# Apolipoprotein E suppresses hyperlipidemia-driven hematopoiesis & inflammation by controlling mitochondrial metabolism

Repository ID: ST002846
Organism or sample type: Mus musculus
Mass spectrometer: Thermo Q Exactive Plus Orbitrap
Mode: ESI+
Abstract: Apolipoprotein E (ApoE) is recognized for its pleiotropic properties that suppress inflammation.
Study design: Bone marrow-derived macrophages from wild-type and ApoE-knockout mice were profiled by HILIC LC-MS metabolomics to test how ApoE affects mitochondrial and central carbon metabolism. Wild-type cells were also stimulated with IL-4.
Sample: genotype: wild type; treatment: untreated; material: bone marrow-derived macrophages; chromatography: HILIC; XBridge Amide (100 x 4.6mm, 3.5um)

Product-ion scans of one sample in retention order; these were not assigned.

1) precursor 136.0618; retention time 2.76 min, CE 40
64.9142:30 136.0618:999

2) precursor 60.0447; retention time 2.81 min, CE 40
56.6691:999

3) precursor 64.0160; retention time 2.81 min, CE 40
53.9836:964 59.5235:999

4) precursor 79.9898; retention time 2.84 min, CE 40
65.9608:848 71.3213:999

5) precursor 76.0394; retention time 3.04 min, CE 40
58.0655:999

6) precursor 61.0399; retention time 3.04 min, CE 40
61.0285:287 61.0399:999 61.0480:565

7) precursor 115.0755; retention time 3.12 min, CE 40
70.0653:999

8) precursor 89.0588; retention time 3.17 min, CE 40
50.1167:482 51.4907:538 72.0442:999 72.0807:574

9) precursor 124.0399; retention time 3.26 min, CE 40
65.0882:515 67.9379:494 77.0912:556 83.0605:999 124.0393:993

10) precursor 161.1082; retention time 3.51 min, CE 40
119.0858:756 133.0648:601 161.1075:999

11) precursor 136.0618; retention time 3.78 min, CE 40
69.8875:57 91.0542:70 136.0619:999

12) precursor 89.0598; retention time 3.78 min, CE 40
55.3058:842 71.1777:999

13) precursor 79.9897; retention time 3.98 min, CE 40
55.5544:761 57.2636:835 63.0951:999

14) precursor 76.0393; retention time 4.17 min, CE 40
52.1464:320 58.0653:999

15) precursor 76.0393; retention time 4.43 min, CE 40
50.3015:347 50.9471:362 58.0654:999 74.4024:468

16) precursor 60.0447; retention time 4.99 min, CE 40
51.5109:977 57.4766:999

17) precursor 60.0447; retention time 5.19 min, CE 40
56.7576:999

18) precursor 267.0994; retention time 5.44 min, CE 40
59.0494:183 87.9200:95 98.9841:121 136.0618:999

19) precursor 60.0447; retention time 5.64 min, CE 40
53.3703:812 56.3119:999

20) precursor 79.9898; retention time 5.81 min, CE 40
53.6720:798 57.3150:682 58.6288:853 58.6408:797 59.8760:767 76.9292:999

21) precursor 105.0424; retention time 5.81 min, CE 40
54.8863:210 58.2164:195 64.0161:999 73.1546:214 84.3766:210 91.9467:213

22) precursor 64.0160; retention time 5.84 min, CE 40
51.5105:964 51.8462:999

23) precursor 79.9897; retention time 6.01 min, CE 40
59.0789:995 67.6120:955 68.6566:999

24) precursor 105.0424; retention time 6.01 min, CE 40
60.2734:290 64.0160:999 91.8514:364

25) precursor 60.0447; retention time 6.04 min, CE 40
51.0588:995 53.7464:999 55.6563:994 58.2523:920

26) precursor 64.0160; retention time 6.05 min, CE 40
50.7737:808 57.3093:996 57.3154:999

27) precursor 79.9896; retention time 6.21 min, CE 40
50.4256:950 52.0190:934 53.7123:884 56.2893:867 63.3256:905 78.3046:999

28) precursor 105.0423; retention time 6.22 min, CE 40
62.0601:240 62.0818:201 64.0158:999

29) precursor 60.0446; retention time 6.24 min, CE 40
54.8169:935 56.8754:999

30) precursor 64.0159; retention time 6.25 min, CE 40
55.7660:999

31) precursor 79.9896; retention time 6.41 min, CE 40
56.1138:819 56.8117:715 57.0154:742 58.7758:792 59.0699:730 59.9645:759 60.2824:739 60.4717:844 60.6727:759 61.6161:748 63.6177:839 63.8600:813 65.0818:784 65.5255:762 66.0454:741 66.0540:724 67.4478:720 68.4865:831 69.1034:858 69.3859:999 71.9271:738 74.7950:780

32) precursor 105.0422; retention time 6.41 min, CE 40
50.1424:184 50.4059:191 55.1884:188 56.2173:209 63.8369:211 64.0160:999 64.8452:180 68.4542:248 80.2346:218 91.2559:200

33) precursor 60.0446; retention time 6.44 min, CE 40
60.0447:999

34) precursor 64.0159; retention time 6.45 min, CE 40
59.4694:903 64.0184:999

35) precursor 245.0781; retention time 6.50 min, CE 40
102.9683:999 112.8955:681 120.9789:351 136.9532:368

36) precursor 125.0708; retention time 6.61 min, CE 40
50.2792:96 69.2684:116 76.1657:120 108.0446:999 109.0402:127

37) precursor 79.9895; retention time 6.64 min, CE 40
51.9220:999

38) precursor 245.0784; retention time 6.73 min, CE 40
59.0608:517 98.0121:465 112.8956:721 120.9793:999 121.9675:511

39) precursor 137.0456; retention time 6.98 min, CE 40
53.8002:111 56.2444:107 60.0958:119 62.2933:92 93.6776:108 106.8068:108 137.0462:999

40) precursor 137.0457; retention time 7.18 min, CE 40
63.8470:43 79.7972:60 99.3883:54 114.1879:50 125.1429:50 137.0459:999

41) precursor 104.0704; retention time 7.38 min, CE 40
58.0654:89 60.0811:999

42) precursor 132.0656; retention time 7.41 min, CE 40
86.0965:999

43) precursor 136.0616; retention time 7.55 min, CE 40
128.0017:15 136.0619:999

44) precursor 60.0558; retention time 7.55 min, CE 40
60.0447:225 60.0559:999 60.0811:252

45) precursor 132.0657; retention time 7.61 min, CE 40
86.0965:999

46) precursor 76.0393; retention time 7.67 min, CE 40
58.0653:999

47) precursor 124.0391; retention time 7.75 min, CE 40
77.0912:64 96.0444:236 124.0395:999

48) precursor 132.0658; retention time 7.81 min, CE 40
69.0700:86 86.0965:999

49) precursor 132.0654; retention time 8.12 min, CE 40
69.0700:76 86.0965:999

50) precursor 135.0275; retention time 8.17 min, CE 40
63.0066:44 86.0965:221 87.0997:999 89.0221:90 117.1105:52 118.1184:44 135.0278:40

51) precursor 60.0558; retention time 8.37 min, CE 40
60.0447:830 60.0559:999 60.0640:147

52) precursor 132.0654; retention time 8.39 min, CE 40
69.0700:79 86.0965:999

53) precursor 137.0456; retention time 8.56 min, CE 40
60.6096:907 75.8957:850 79.7496:774 91.6263:920 118.2491:999 118.8501:843

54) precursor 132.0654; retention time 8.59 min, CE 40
69.0700:74 86.0965:999

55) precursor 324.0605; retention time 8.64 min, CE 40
53.0115:385 86.0965:666 104.1067:999 198.1483:447 273.9035:411

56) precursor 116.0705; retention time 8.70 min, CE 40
70.0652:999 116.0706:273

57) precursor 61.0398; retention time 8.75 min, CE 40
60.2831:114 61.0286:999 61.0398:773 61.0480:782

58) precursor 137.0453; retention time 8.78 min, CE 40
55.9898:838 95.4474:999 134.6204:998

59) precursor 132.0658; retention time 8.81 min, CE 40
69.0700:84 86.0964:999

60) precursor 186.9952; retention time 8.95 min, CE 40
78.7941:34 83.8742:37 104.9924:999 144.2552:33 184.5057:33

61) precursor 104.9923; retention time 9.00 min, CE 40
57.8970:799 64.0160:999 66.0580:751 93.9807:918

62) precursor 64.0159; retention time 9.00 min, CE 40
52.9347:999

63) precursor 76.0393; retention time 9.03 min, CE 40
53.9608:999 65.8136:869 66.0420:863 67.7175:843
